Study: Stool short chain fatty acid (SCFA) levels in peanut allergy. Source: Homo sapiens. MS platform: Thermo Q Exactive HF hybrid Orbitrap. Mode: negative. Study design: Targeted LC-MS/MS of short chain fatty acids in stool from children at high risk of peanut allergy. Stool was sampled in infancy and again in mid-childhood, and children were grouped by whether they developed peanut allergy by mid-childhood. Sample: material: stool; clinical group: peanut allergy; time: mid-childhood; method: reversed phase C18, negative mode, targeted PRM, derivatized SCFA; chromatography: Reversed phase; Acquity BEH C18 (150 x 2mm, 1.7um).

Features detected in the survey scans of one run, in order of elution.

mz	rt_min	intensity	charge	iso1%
247.032	4.02	2.0e4	-	-
195.002	4.02	1.8e4	-	-
360.140	4.02	7.5e3	-	-
194.057	4.02	3.8e4	-	-
208.072	4.02	1.7e4	-	-
258.052	4.02	1.5e4	-	-
343.105	4.02	1.3e4	-	-
179.034	4.02	1.1e4	-	-
209.066	4.03	3.8e4	-	-
247.890	4.04	1.1e4	-	-
288.859	4.05	1.0e4	-	-
258.819	4.05	1.0e4	-	-
338.859	4.06	3.7e4	-	-
233.936	4.06	1.2e4	-	-
294.831	4.06	1.7e4	-	-
258.857	4.06	1.4e4	-	-
358.842	4.07	1.8e4	-	-
269.845	4.07	1.3e4	-	-
191.867	4.07	1.0e4	-	-
150.916	4.07	6.4e3	-	-
172.831	4.07	6.2e3	-	-
194.905	4.07	2.4e4	-	-
281.089	4.07	1.6e4	-	-
311.875	4.07	9.9e3	-	-
348.813	4.07	8.1e3	-	-
256.822	4.07	8.0e3	-	-
274.859	4.07	6.2e3	-	-
184.895	4.08	2.8e4	-	-
171.946	4.08	2.0e4	-	-
280.825	4.08	1.2e4	-	-
406.847	4.08	1.1e4	-	-
249.063	4.08	1.0e4	-	-
310.865	4.08	8.3e3	-	-
193.932	4.09	3.3e4	-	-
166.894	4.09	2.1e4	-	-
388.801	4.09	1.9e4	-	-
252.884	4.09	1.5e4	-	-
323.873	4.09	1.2e4	-	-
199.851	4.09	1.1e4	-	-
218.869	4.09	1.1e4	-	-
262.859	4.09	9.5e3	-	-
433.872	4.09	9.3e3	-	-
252.996	4.09	8.2e3	-	-
159.859	4.09	3.7e4	-	-
209.921	4.09	3.5e4	-	-
348.859	4.09	2.4e4	-	-
201.906	4.09	2.0e4	-	-
220.849	4.09	2.0e4	-	-
320.865	4.09	1.5e4	-	-
172.871	4.09	1.5e4	-	-
325.844	4.09	1.3e4	-	-
291.854	4.09	1.1e4	-	-
266.948	4.09	1.0e4	-	-
169.907	4.09	6.7e3	-	-
340.860	4.10	1.7e4	-	-
317.945	4.10	1.6e4	-	-
416.847	4.10	1.6e4	-	-
211.914	4.10	9.8e3	-	-
218.963	4.11	3.4e4	-	-
240.063	4.11	1.5e4	-	-
342.855	4.11	1.4e4	-	-
324.882	4.11	1.4e4	-	-
257.847	4.11	1.0e4	-	-
176.883	4.11	3.3e4	-	-
190.947	4.11	3.1e4	-	-
377.844	4.11	3.0e4	-	-
322.887	4.11	2.7e4	-	-
224.921	4.11	2.6e4	-	-
172.957	4.11	2.1e4	-	-
262.892	4.11	1.3e4	-	-
242.875	4.11	1.2e4	-	-
249.942	4.11	1.1e4	-	-
254.892	4.11	9.2e3	-	-
206.939	4.11	8.6e3	-	-
443.866	4.11	7.2e3	-	-
203.879	4.11	6.7e3	-	-
256.846	4.11	3.6e4	-	-
223.902	4.11	2.6e4	-	-
150.934	4.11	1.6e4	-	-
198.894	4.11	1.5e4	-	-
366.870	4.11	1.2e4	-	-
154.868	4.11	1.1e4	-	-
379.840	4.11	1.0e4	-	-
321.912	4.11	8.5e3	-	-
247.885	4.11	8.1e3	-	-
161.902	4.12	2.8e4	-	-
236.878	4.12	2.0e4	-	-
193.926	4.12	1.7e4	-	-
186.892	4.12	1.6e4	-	-
269.926	4.12	1.3e4	-	-
297.846	4.12	1.1e4	-	-
196.947	4.12	1.0e4	-	-
272.899	4.12	9.0e3	-	-
209.919	4.12	2.1e4	-	-
333.930	4.12	1.0e4	-	-
214.048	4.12	9.2e3	-	-
311.852	4.13	3.3e4	-	-
208.824	4.13	1.6e4	-	-
318.875	4.13	1.2e4	-	-
234.929	4.13	1.2e4	-	-
206.843	4.13	1.2e4	-	-
212.910	4.13	1.2e4	-	-
308.998	4.13	9.5e3	-	-
354.836	4.13	7.3e3	-	-
247.924	4.13	3.6e4	-	-
299.991	4.13	2.9e4	-	-
330.899	4.13	2.3e4	-	-
217.854	4.13	2.0e4	-	-
200.880	4.13	1.6e4	-	-
211.918	4.13	1.3e4	-	-
306.859	4.13	1.3e4	-	-
175.887	4.13	1.3e4	-	-
259.897	4.13	1.3e4	-	-
214.859	4.13	1.2e4	-	-
384.936	4.13	1.0e4	-	-
236.001	4.13	9.8e3	-	-
253.904	4.13	9.4e3	-	-
221.947	4.13	7.0e3	-	-
192.976	4.13	6.4e3	-	-
307.875	4.14	4.0e4	-	-
179.841	4.14	3.4e4	-	-
264.859	4.14	3.3e4	-	-
235.989	4.14	3.0e4	-	-
223.902	4.14	2.9e4	-	-
155.931	4.14	1.4e4	-	-
387.834	4.14	1.4e4	-	-
327.844	4.14	8.5e3	-	-
291.865	4.14	2.6e4	-	-
213.887	4.14	2.1e4	-	-
299.828	4.14	1.7e4	-	-
239.887	4.14	1.3e4	-	-
353.857	4.14	1.2e4	-	-
194.933	4.14	1.2e4	-	-
220.950	4.14	1.2e4	-	-
174.828	4.14	9.9e3	-	-
301.824	4.14	9.6e3	-	-
316.875	4.14	8.4e3	-	-
321.904	4.15	2.2e4	-	-
307.891	4.15	2.1e4	-	-
283.930	4.15	8.8e3	-	-
233.999	4.15	3.1e4	-	-
278.853	4.15	1.3e4	-	-
264.909	4.15	1.2e4	-	-
227.901	4.15	1.1e4	-	-
390.875	4.15	7.8e3	-	-
177.844	4.15	3.7e4	-	-
182.921	4.15	2.3e4	-	-
319.810	4.15	2.0e4	-	-
255.858	4.15	1.9e4	-	-
321.943	4.15	1.6e4	-	-
266.855	4.15	1.5e4	-	-
323.901	4.15	1.3e4	-	-
346.802	4.15	1.2e4	-	-
266.873	4.15	1.1e4	-	-
446.766	4.15	1.0e4	-	-
181.931	4.15	1.0e4	-	-
307.917	4.15	1.0e4	-	-
240.903	4.15	1.0e4	-	-
177.940	4.15	8.7e3	-	-
209.929	4.15	8.1e3	-	-
369.906	4.15	7.3e3	-	-
286.841	4.15	7.2e3	-	-
264.935	4.15	6.8e3	-	-
254.955	4.15	6.4e3	-	-
355.862	4.16	3.7e4	-	-
352.872	4.16	3.6e4	-	-
250.888	4.16	3.3e4	-	-
265.887	4.16	2.0e4	-	-
217.884	4.16	1.8e4	-	-
357.858	4.16	1.6e4	-	-
332.847	4.16	1.6e4	-	-
253.819	4.16	1.5e4	-	-
236.887	4.16	1.4e4	-	-
235.850	4.16	1.1e4	-	-
247.890	4.16	8.7e3	-	-
196.947	4.16	8.6e3	-	-
176.951	4.16	7.2e3	-	-
207.868	4.16	7.2e3	-	-
251.822	4.16	3.8e4	-	-
286.908	4.16	3.1e4	-	-
171.830	4.16	2.7e4	-	-
202.929	4.16	1.4e4	-	-
272.921	4.16	1.3e4	-	-
161.913	4.16	1.3e4	-	-
383.857	4.16	1.1e4	-	-
375.863	4.16	1.1e4	-	-
150.915	4.16	9.0e3	-	-
259.934	4.16	7.7e3	-	-
153.932	4.17	2.8e4	-	-
233.856	4.17	2.1e4	-	-
206.840	4.17	2.0e4	-	-
445.832	4.17	1.3e4	-	-
226.898	4.17	1.3e4	-	-
186.914	4.17	1.2e4	-	-
200.890	4.17	1.0e4	-	-
225.846	4.17	8.7e3	-	-
235.003	4.17	7.8e3	-	-
269.982	4.17	7.5e3	-	-
198.885	4.17	2.8e4	-	-
215.886	4.17	2.5e4	-	-
183.913	4.17	1.2e4	-	-
156.915	4.17	1.1e4	-	-
263.849	4.17	1.1e4	-	-
240.871	4.17	9.0e3	-	-
159.065	4.17	8.0e3	-	-
207.783	4.17	6.8e3	-	-
342.825	4.18	3.4e4	-	-
293.885	4.18	3.2e4	-	-
378.779	4.18	2.3e4	-	-
223.848	4.18	1.9e4	-	-
379.821	4.18	1.8e4	-	-
229.988	4.18	1.3e4	-	-
174.863	4.18	1.2e4	-	-
240.929	4.18	9.8e3	-	-
248.919	4.18	7.0e3	-	-
152.978	4.18	6.8e3	-	-
259.856	4.18	3.4e4	-	-
314.874	4.18	1.4e4	-	-
308.890	4.18	1.2e4	-	-
208.840	4.18	1.2e4	-	-
333.898	4.18	1.2e4	-	-
196.941	4.18	1.1e4	-	-
268.869	4.18	1.1e4	-	-
159.981	4.18	1.0e4	-	-
254.917	4.18	9.6e3	-	-
197.940	4.18	8.3e3	-	-
192.881	4.18	6.4e3	-	-
314.851	4.19	2.3e4	-	-
339.908	4.19	2.1e4	-	-
359.871	4.19	1.0e4	-	-
214.859	4.19	9.9e3	-	-
236.857	4.19	8.6e3	-	-
169.907	4.19	7.6e3	-	-
161.849	4.19	1.7e4	-	-
218.866	4.19	1.2e4	-	-
418.846	4.19	8.8e3	-	-
308.875	4.19	7.5e3	-	-
294.831	4.19	7.1e3	-	-
282.950	4.19	3.3e4	-	-
207.985	4.19	1.9e4	-	-
163.846	4.19	1.6e4	-	-
369.861	4.19	8.2e3	-	-
191.018	4.19	7.9e3	-	-
306.909	4.19	7.6e3	-	-
258.819	4.19	7.5e3	-	-
163.039	4.19	7.2e3	-	-
207.994	4.19	6.2e3	-	-
286.912	4.20	1.8e4	-	-
353.857	4.20	1.6e4	-	-
330.839	4.20	1.2e4	-	-
264.889	4.20	1.1e4	-	-
323.901	4.20	1.1e4	-	-
157.930	4.20	1.0e4	-	-
388.801	4.20	1.0e4	-	-
320.904	4.20	1.0e4	-	-
285.927	4.20	9.0e3	-	-
174.997	4.20	6.9e3	-	-
323.111	4.20	3.1e4	-	-
424.819	4.20	2.2e4	-	-
243.926	4.20	1.3e4	-	-
342.843	4.20	1.1e4	-	-
267.953	4.20	8.1e3	-	-
297.846	4.20	8.1e3	-	-
259.073	4.20	6.3e3	-	-
283.913	4.21	3.7e4	-	-
223.902	4.21	3.1e4	-	-
163.941	4.21	2.8e4	-	-
309.870	4.21	2.7e4	-	-
267.887	4.21	1.2e4	-	-
263.115	4.21	1.0e4	-	-
161.925	4.21	9.7e3	-	-
363.870	4.21	9.0e3	-	-
310.887	4.21	8.6e3	-	-
176.859	4.21	7.1e3	-	-
185.916	4.22	3.9e4	-	-
309.880	4.22	2.4e4	-	-
355.894	4.22	8.4e3	-	-
269.982	4.22	8.3e3	-	-
176.817	4.22	8.2e3	-	-
211.908	4.22	7.8e3	-	-
228.963	4.22	7.2e3	-	-
210.834	4.22	6.7e3	-	-
209.935	4.22	3.9e4	-	-
207.877	4.22	1.9e4	-	-
397.826	4.22	1.3e4	-	-
206.843	4.22	1.2e4	-	-
193.815	4.22	1.2e4	-	-
354.836	4.22	9.3e3	-	-
327.860	4.22	9.2e3	-	-
272.925	4.22	9.1e3	-	-
174.914	4.22	9.0e3	-	-
276.880	4.22	8.5e3	-	-
207.783	4.22	6.2e3	-	-
282.954	4.23	2.9e4	-	-
410.813	4.23	1.3e4	-	-
181.838	4.23	1.1e4	-	-
254.892	4.23	8.9e3	-	-
230.914	4.23	7.4e3	-	-
221.004	4.23	6.6e3	-	-
287.776	4.23	6.1e3	-	-
277.877	4.23	3.8e4	-	-
320.891	4.23	1.5e4	-	-
355.856	4.23	7.7e3	-	-
235.003	4.23	6.9e3	-	-
205.787	4.23	6.1e3	-	-
273.885	4.23	7.7e3	-	-
367.907	4.23	7.5e3	-	-
208.072	4.23	6.7e3	-	-
343.867	4.24	2.4e4	-	-
242.887	4.24	9.8e3	-	-
327.844	4.24	7.5e3	-	-
175.930	4.24	6.2e3	-	-
406.258	4.25	6.9e3	-	-
235.990	4.25	3.4e4	-	-
223.902	4.25	3.2e4	-	-
325.901	4.25	2.0e4	-	-
399.920	4.25	1.8e4	-	-
174.996	4.25	7.7e3	-	-
179.862	4.25	7.6e3	-	-
259.934	4.25	7.2e3	-	-
420.860	4.26	1.8e4	-	-
292.909	4.26	1.3e4	-	-
263.856	4.26	1.2e4	-	-
253.904	4.26	7.3e3	-	-
273.923	4.26	1.2e4	-	-
301.805	4.26	9.0e3	-	-
354.858	4.26	8.9e3	-	-
156.915	4.26	8.0e3	-	-
239.129	4.26	7.6e3	-	-
261.920	4.26	6.7e3	-	-
309.914	4.27	7.1e3	-	-
170.943	4.27	3.9e4	-	-
283.929	4.27	1.1e4	-	-
332.932	4.27	1.0e4	-	-
341.906	4.27	1.0e4	-	-
258.819	4.27	9.8e3	-	-
175.941	4.27	9.3e3	-	-
150.915	4.27	8.7e3	-	-
287.906	4.28	2.8e4	-	-
345.864	4.28	9.5e3	-	-
312.833	4.28	9.2e3	-	-
243.878	4.28	7.4e3	-	-
372.904	4.28	7.1e3	-	-
210.834	4.28	6.1e3	-	-
248.919	4.28	8.3e3	-	-
244.900	4.28	8.1e3	-	-
199.936	4.28	6.5e3	-	-
214.048	4.28	6.4e3	-	-
301.824	4.29	8.5e3	-	-
255.951	4.29	7.4e3	-	-
207.994	4.29	6.7e3	-	-
201.802	4.29	2.1e4	-	-
344.822	4.29	1.2e4	-	-
254.078	4.30	1.8e4	-	-
230.909	4.30	1.7e4	-	-
392.847	4.30	1.3e4	-	-
247.885	4.30	8.6e3	-	-
248.980	4.30	8.2e3	-	-
281.914	4.30	7.6e3	-	-
253.827	4.30	7.1e3	-	-
237.907	4.30	1.2e4	-	-
295.882	4.30	1.1e4	-	-
281.089	4.30	1.1e4	-	-
323.901	4.30	9.5e3	-	-
200.919	4.30	7.5e3	-	-
287.089	4.30	6.8e3	-	-
277.937	4.30	6.5e3	-	-
287.776	4.30	6.4e3	-	-
279.955	4.31	3.5e4	-	-
358.820	4.31	1.7e4	-	-
209.929	4.31	8.7e3	-	-
261.920	4.31	8.2e3	-	-
222.983	4.31	7.6e3	-	-
234.872	4.31	7.5e3	-	-
154.896	4.31	7.1e3	-	-
237.871	4.31	6.4e3	-	-
235.852	4.31	1.2e4	-	-
185.006	4.31	9.0e3	-	-
298.940	4.31	8.0e3	-	-
255.918	4.31	7.8e3	-	-
353.857	4.31	1.4e4	-	-
180.923	4.31	8.2e3	-	-
170.943	4.32	3.8e4	-	-
264.909	4.32	1.1e4	-	-
161.045	4.32	8.7e3	-	-
203.879	4.32	8.4e3	-	-
492.806	4.32	7.4e3	-	-
354.836	4.32	7.0e3	-	-
304.917	4.32	2.2e4	-	-
358.810	4.32	1.2e4	-	-
287.913	4.32	1.1e4	-	-
177.940	4.32	9.8e3	-	-
159.886	4.32	7.8e3	-	-
255.951	4.32	7.1e3	-	-
222.911	4.33	7.0e3	-	-
211.908	4.33	6.8e3	-	-
239.129	4.33	6.8e3	-	-
350.859	4.33	3.9e4	-	-
301.934	4.33	1.3e4	-	-
287.916	4.33	8.4e3	-	-
